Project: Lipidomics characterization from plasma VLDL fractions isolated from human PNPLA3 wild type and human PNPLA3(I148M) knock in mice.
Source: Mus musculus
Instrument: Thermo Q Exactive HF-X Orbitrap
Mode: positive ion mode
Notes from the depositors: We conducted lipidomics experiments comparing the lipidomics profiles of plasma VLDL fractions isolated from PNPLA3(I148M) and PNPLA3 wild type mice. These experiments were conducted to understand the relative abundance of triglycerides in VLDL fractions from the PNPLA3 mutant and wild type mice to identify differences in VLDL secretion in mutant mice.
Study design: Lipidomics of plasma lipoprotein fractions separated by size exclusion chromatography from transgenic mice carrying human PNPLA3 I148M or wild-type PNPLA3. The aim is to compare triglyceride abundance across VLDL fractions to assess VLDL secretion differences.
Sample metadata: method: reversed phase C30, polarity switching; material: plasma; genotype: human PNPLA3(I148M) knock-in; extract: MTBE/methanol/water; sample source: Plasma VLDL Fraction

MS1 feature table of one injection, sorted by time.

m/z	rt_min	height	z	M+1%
790.6869	12.72	6.8e5	-	-
211.1328	12.72	3.7e5	-	-
261.1095	12.72	3.6e5	-	-
239.1863	12.72	3.4e5	-	-
290.2686	12.73	4.4e5	-	-
436.3573	12.73	3.2e5	-	-
782.0592	12.74	7.2e5	-	-
224.8222	12.79	8.0e5	-	-
811.5358	12.79	7.5e5	-	-
752.3327	12.79	5.4e5	-	-
1159.3314	12.80	8.0e5	2	130
1156.8267	12.82	7.7e5	-	-
224.8252	12.82	7.6e5	-	-
759.9622	12.82	6.1e5	-	-
764.8836	12.82	5.3e5	-	-
803.6092	12.82	4.6e5	-	-
759.1921	12.85	6.2e5	2	137
399.2636	12.86	6.4e5	-	-
1157.3288	12.86	6.3e5	-	-
759.9766	12.86	3.6e5	-	-
842.5225	12.88	8.1e5	-	-
1161.3471	12.88	6.6e5	-	-
1162.8536	12.88	4.0e5	-	-
791.0516	12.88	3.7e5	-	-
301.4857	12.88	3.2e5	-	-
788.5971	12.89	7.1e5	-	-
848.5396	12.89	6.4e5	-	-
794.0625	12.89	5.6e5	-	-
759.3343	12.89	5.3e5	-	-
783.0684	12.91	9.7e5	-	-
802.6060	12.91	7.9e5	-	-
1172.8402	12.91	5.0e5	2	84
1161.8518	12.92	8.6e5	-	-
1162.3545	12.92	6.0e5	-	-
822.5417	12.92	4.1e5	-	-
793.5594	12.95	5.4e5	-	-
794.5654	12.95	5.3e5	-	-
571.4618	12.95	3.7e5	-	-
651.5661	12.95	3.4e5	-	-
239.1274	12.95	2.9e5	-	-
786.5482	12.95	2.8e5	-	-
700.6058	12.97	2.9e5	-	-
831.5723	12.98	3.5e5	-	-
916.5295	12.98	2.9e5	-	-
701.6552	12.98	2.5e5	-	-
267.1814	12.98	2.4e5	-	-
360.1802	12.98	2.2e5	-	-
232.1121	12.98	2.1e5	-	-
332.1491	13.00	4.1e5	-	-
812.5548	13.00	2.6e5	-	-
688.5201	13.00	2.5e5	-	-
341.1932	13.00	2.2e5	-	-
367.1704	13.00	1.8e5	-	-
359.1675	13.00	1.7e5	-	-
790.6868	13.01	8.8e5	1	36
666.6596	13.01	8.6e5	-	-
784.6515	13.01	5.1e5	-	-
658.5970	13.01	3.4e5	-	-
628.4993	13.01	3.0e5	-	-
300.2015	13.01	2.8e5	-	-
253.1407	13.01	2.7e5	-	-
205.1448	13.01	2.5e5	-	-
255.0853	13.01	2.2e5	-	-
255.1449	13.01	1.6e5	-	-
816.5910	13.03	7.8e5	1	56
304.2494	13.03	2.2e5	-	-
374.3030	13.03	2.0e5	-	-
453.3255	13.03	1.8e5	-	-
267.2179	13.03	1.8e5	-	-
701.4100	13.04	4.0e5	-	-
413.2663	13.04	3.1e5	-	-
367.3247	13.04	2.8e5	-	-
875.7565	13.04	2.7e5	-	-
700.6407	13.04	2.3e5	-	-
859.7609	13.04	2.3e5	-	-
522.5082	13.04	2.2e5	-	-
256.1755	13.04	2.2e5	-	-
241.1657	13.04	2.1e5	-	-
339.1773	13.04	1.8e5	-	-
733.5078	13.06	5.5e5	1	49
208.1193	13.06	4.3e5	-	-
303.1175	13.06	3.9e5	-	-
722.5297	13.06	3.5e5	-	-
721.5076	13.06	3.4e5	-	-
408.3683	13.06	3.4e5	-	-
776.5480	13.06	3.3e5	-	-
281.1971	13.06	2.6e5	-	-
802.4981	13.06	2.6e5	-	-
279.2178	13.06	2.6e5	-	-
778.5516	13.06	2.3e5	-	-
792.5456	13.06	2.1e5	-	-
517.2566	13.06	2.1e5	-	-
331.1125	13.06	1.9e5	-	-
364.3420	13.06	1.9e5	-	-
455.3773	13.06	1.7e5	-	-
726.4633	13.07	9.8e5	1	58
343.1725	13.07	9.3e5	-	-
730.6644	13.07	4.1e5	-	-
250.1777	13.07	4.1e5	-	-
226.1744	13.07	3.7e5	-	-
